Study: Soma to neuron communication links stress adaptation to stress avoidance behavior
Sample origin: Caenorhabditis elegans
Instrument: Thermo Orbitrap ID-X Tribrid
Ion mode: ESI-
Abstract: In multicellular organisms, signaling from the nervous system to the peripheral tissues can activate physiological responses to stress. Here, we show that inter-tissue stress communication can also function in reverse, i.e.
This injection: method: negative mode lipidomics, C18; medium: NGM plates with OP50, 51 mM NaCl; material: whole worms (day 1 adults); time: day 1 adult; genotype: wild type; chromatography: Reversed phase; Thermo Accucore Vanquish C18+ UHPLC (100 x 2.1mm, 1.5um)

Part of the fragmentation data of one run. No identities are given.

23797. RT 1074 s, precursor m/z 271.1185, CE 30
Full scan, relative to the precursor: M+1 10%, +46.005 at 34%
m/z:59.014 | rel_int:548
m/z:271.118 | rel_int:1000

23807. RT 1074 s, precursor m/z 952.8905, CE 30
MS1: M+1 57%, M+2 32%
m/z:179.031 | rel_int:37
m/z:267.231 | rel_int:43
m/z:281.250 | rel_int:83
m/z:299.770 | rel_int:35
m/z:303.233 | rel_int:37
m/z:383.356 | rel_int:95
m/z:426.398 | rel_int:85
m/z:438.399 | rel_int:57
m/z:668.619 | rel_int:1000
m/z:669.628 | rel_int:146

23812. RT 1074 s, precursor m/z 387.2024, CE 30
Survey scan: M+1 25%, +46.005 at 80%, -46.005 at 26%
m/z:59.014 | rel_int:1000
m/z:71.995 | rel_int:431
m/z:102.975 | rel_int:368
m/z:268.714 | rel_int:376
m/z:286.313 | rel_int:393
m/z:387.205 | rel_int:814

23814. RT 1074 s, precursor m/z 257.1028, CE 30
m/z:256.236 | rel_int:1000
m/z:257.105 | rel_int:130
m/z:257.140 | rel_int:287
m/z:257.239 | rel_int:262

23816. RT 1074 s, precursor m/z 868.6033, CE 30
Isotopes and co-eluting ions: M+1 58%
m/z:199.060 | rel_int:64
m/z:267.233 | rel_int:1000
m/z:268.236 | rel_int:72
m/z:295.264 | rel_int:305
m/z:311.296 | rel_int:105
m/z:339.327 | rel_int:340
m/z:536.373 | rel_int:75
m/z:668.619 | rel_int:93
m/z:786.600 | rel_int:367
m/z:787.596 | rel_int:57

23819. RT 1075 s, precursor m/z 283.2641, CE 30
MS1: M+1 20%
m/z:201.025 | rel_int:9
m/z:283.264 | rel_int:1000

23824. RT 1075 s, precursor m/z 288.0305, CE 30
m/z:59.014 | rel_int:1000
m/z:185.963 | rel_int:60
m/z:203.972 | rel_int:105
m/z:227.973 | rel_int:162
m/z:228.980 | rel_int:43

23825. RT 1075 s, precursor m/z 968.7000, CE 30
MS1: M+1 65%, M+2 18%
m/z:101.025 | rel_int:79
m/z:115.049 | rel_int:39
m/z:119.035 | rel_int:48
m/z:141.017 | rel_int:1000
m/z:379.993 | rel_int:41
m/z:646.618 | rel_int:131
m/z:664.627 | rel_int:146
m/z:826.677 | rel_int:301
m/z:827.684 | rel_int:67
m/z:848.657 | rel_int:196

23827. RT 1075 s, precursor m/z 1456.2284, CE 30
m/z:267.233 | rel_int:1000
m/z:268.237 | rel_int:68
m/z:295.267 | rel_int:145
m/z:311.297 | rel_int:93
m/z:339.326 | rel_int:275
m/z:786.603 | rel_int:603
m/z:787.605 | rel_int:61
m/z:1060.220 | rel_int:56

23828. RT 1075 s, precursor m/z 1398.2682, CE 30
m/z:154.199 | rel_int:480
m/z:172.077 | rel_int:531
m/z:452.387 | rel_int:514
m/z:668.631 | rel_int:1000

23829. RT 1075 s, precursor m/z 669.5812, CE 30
m/z:241.217 | rel_int:236
m/z:253.217 | rel_int:262
m/z:337.348 | rel_int:340
m/z:338.351 | rel_int:358
m/z:383.354 | rel_int:792
m/z:384.356 | rel_int:1000
m/z:426.395 | rel_int:449
m/z:427.399 | rel_int:713
m/z:438.395 | rel_int:338
m/z:439.399 | rel_int:585

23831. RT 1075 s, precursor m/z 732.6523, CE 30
m/z:81.935 | rel_int:53
m/z:269.249 | rel_int:88
m/z:283.264 | rel_int:1000
m/z:380.798 | rel_int:60
m/z:670.631 | rel_int:76
m/z:672.634 | rel_int:122
